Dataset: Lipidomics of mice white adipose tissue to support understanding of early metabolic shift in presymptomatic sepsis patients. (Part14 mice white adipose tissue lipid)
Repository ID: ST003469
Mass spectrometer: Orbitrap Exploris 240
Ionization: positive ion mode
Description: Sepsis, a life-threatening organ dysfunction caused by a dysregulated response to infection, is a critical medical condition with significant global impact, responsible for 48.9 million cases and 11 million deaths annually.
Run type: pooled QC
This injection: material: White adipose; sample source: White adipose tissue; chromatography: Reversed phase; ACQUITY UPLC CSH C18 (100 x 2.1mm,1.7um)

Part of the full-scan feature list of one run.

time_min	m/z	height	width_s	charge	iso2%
7.00	744.554	3.2e6	9	1	15
7.00	1014.248	1.1e6	11	1	80
7.00	940.242	6.5e5	3	-	-
7.01	648.521	8.6e5	7	1	-
7.01	702.542	7.8e5	10	1	-
7.02	592.494	1.2e6	7	1	-
7.03	836.544	3.9e6	10	1	17
7.03	620.489	1.9e6	7	1	11
7.03	676.552	8.2e5	7	1	51
7.03	641.418	8.1e5	7	1	14
7.03	625.445	7.7e5	7	1	-
7.04	729.590	9.1e5	9	-	-
7.05	686.219	4.3e6	9	1	48
7.05	580.192	7.6e5	7	1	33
7.05	893.302	5.8e5	21	-	-
7.06	748.185	6.9e5	10	-	-
7.06	892.302	6.2e5	20	-	-
7.10	1060.233	7.3e5	7	1	90
7.10	673.501	5.7e5	9	-	-
7.11	752.560	1.1e6	9	-	-
7.12	528.499	7.6e5	7	-	-
7.12	909.312	7.3e5	9	-	-
7.13	754.534	3.3e6	9	1	-
7.13	785.285	1.3e6	8	-	-
7.13	285.010	5.9e5	9	-	-
7.14	771.275	1.6e6	8	-	-
7.14	816.509	6.0e5	8	-	-
7.15	766.189	1.9e6	8	1	29
7.15	582.473	9.7e5	9	-	-
7.15	225.043	7.7e5	8	-	-
7.16	786.311	6.0e6	8	-	-
7.16	787.313	4.8e6	7	-	-
7.16	788.307	3.9e6	7	1	19
7.16	355.070	3.4e6	7	1	17
7.16	203.086	2.1e6	7	-	-
7.16	445.120	2.0e6	7	1	28
7.16	299.062	1.5e6	8	1	-
7.16	758.277	1.3e6	8	1	-
7.16	734.514	1.3e6	7	1	-
7.16	652.147	9.7e5	4	1	-
7.16	730.243	9.4e5	6	1	-
7.16	268.978	9.1e5	7	-	-
7.16	749.216	8.6e5	7	-	-
7.16	745.123	8.5e5	7	-	-
7.17	790.247	6.4e6	7	1	53
7.17	429.089	3.5e6	7	1	23
7.17	359.029	2.9e6	7	1	14
7.17	651.146	1.2e6	6	-	-
7.17	750.215	7.2e5	5	1	-
7.19	800.322	5.8e6	8	1	57
7.19	836.199	3.1e6	12	1	72
7.19	765.192	2.9e6	7	-	-
7.19	970.259	1.1e6	10	-	-
7.19	519.138	8.7e5	9	-	-
7.19	684.204	7.5e5	8	-	-
7.19	729.234	6.5e5	8	-	-
7.20	819.278	8.0e5	30	-	-
7.21	864.232	1.3e6	7	1	66
7.21	909.545	9.2e5	7	-	-
7.21	610.505	6.7e5	8	-	-
7.22	816.264	1.7e6	6	1	-
7.22	968.261	1.6e6	7	1	-
7.22	770.568	1.1e6	16	1	-
7.23	912.206	1.7e6	9	1	81
7.23	940.231	1.3e6	5	1	70
7.23	627.535	1.2e6	8	1	-
7.23	820.280	6.4e5	12	-	-
7.24	887.564	1.8e6	8	1	-
7.25	910.219	1.7e6	7	-	-
7.26	907.313	2.0e6	7	1	50
7.26	906.315	1.8e6	20	-	-
7.26	892.303	7.9e5	16	1	66
7.26	815.211	5.9e5	7	-	-
7.27	1074.289	6.9e5	9	-	-
7.28	1000.267	2.1e6	9	1	83
7.28	866.524	7.1e5	9	1	30
7.29	820.526	2.2e6	7	1	22
7.29	630.510	1.8e6	7	1	13
7.29	635.465	9.7e5	7	1	-
7.29	651.438	9.6e5	7	1	-
7.32	818.280	8.8e5	9	-	-
7.32	1075.286	8.1e5	7	1	59
7.32	762.529	7.5e5	8	1	-
7.33	862.288	3.3e6	7	1	58
7.33	672.497	2.3e6	10	1	11
7.35	780.551	2.5e6	8	1	-
7.36	722.512	1.5e6	15	1	-
7.37	650.536	1.1e6	8	1	-
7.38	748.527	1.2e6	9	1	19
7.38	986.219	8.5e5	9	-	-
7.38	655.491	6.2e5	7	1	-
7.39	984.236	6.6e5	6	1	-
7.40	804.266	7.0e5	11	-	-
7.40	575.407	6.8e5	6	1	-
7.41	554.478	1.2e6	6	1	-
7.41	582.473	1.2e6	8	1	12
7.41	559.434	9.2e5	6	1	-
7.47	705.592	5.0e6	9	1	14
7.47	704.558	1.1e6	12	-	-
7.47	815.214	7.6e5	10	-	-
